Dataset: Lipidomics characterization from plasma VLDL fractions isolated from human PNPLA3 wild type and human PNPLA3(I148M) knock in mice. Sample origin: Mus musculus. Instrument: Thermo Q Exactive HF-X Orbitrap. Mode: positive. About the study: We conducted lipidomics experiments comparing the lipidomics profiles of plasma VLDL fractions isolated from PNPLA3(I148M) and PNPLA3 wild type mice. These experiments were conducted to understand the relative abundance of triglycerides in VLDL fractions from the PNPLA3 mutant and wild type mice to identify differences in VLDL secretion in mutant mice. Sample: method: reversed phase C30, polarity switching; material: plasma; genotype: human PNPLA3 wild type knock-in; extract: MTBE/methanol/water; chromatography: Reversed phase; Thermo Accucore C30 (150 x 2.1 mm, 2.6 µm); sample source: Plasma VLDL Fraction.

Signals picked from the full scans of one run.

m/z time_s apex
619.596 1318 1.7e5
333.300 1318 7.7e5
245.226 1318 7.2e5
261.258 1318 6.6e5
952.834 1318 6.3e5
205.195 1318 6.2e5
313.288 1318 5.4e5
281.122 1318 4.1e5
285.257 1318 4.0e5
964.911 1318 3.8e5
244.166 1318 3.7e5
211.169 1318 3.3e5
919.848 1318 2.7e5
214.180 1318 2.4e5
241.096 1318 2.3e5
453.325 1318 2.3e5
717.724 1318 2.2e5
283.187 1318 2.1e5
808.775 1318 1.7e5
268.014 1319 6.9e5
967.881 1319 6.3e5
1041.936 1319 6.3e5
305.247 1319 6.3e5
288.276 1319 5.7e5
221.226 1319 5.3e5
713.655 1319 5.1e5
299.273 1319 4.7e5
684.613 1319 4.4e5
686.657 1319 4.1e5
455.377 1319 4.1e5
319.284 1319 3.6e5
533.541 1319 3.5e5
675.659 1319 3.4e5
255.211 1319 3.2e5
381.150 1319 3.0e5
219.145 1319 2.9e5
1011.929 1319 2.8e5
361.033 1319 2.7e5
638.628 1319 2.7e5
421.352 1319 2.7e5
240.171 1319 2.6e5
353.324 1319 2.6e5
211.144 1319 2.5e5
360.180 1319 2.5e5
276.119 1319 2.4e5
249.257 1319 2.4e5
286.238 1319 2.3e5
267.207 1319 2.3e5
215.139 1319 2.2e5
400.321 1319 2.2e5
279.158 1319 2.1e5
328.285 1319 2.0e5
371.102 1319 1.9e5
236.187 1320 7.1e5
352.321 1320 6.5e5
711.548 1320 6.3e5
411.351 1320 5.7e5
338.217 1320 5.2e5
384.347 1320 5.0e5
331.113 1320 5.0e5
235.242 1320 4.6e5
279.093 1320 4.4e5
645.666 1320 4.2e5
729.656 1320 3.9e5
723.512 1320 3.8e5
329.245 1320 3.7e5
505.510 1320 3.6e5
282.117 1320 3.1e5
235.130 1320 2.9e5
268.102 1320 2.8e5
207.211 1320 2.5e5
208.170 1320 2.5e5
213.087 1320 2.2e5
295.213 1320 2.0e5
211.097 1320 1.4e5
392.288 1321 5.6e5
270.243 1321 4.8e5
521.505 1321 4.6e5
419.315 1321 4.3e5
354.337 1321 4.3e5
332.149 1321 3.6e5
294.155 1321 2.8e5
371.315 1321 2.6e5
272.185 1321 2.3e5
446.342 1321 2.3e5
469.394 1321 2.0e5
255.218 1321 1.8e5
397.383 1322 7.2e5
743.652 1322 5.2e5
271.227 1322 5.0e5
420.332 1322 2.9e5
549.538 1322 1.9e5
204.124 1322 1.5e5
742.651 1323 6.8e5
1001.888 1323 3.5e5
892.825 1323 3.2e5
874.786 1323 2.3e5
886.823 1324 7.5e5
774.692 1324 5.2e5
265.239 1324 2.3e5
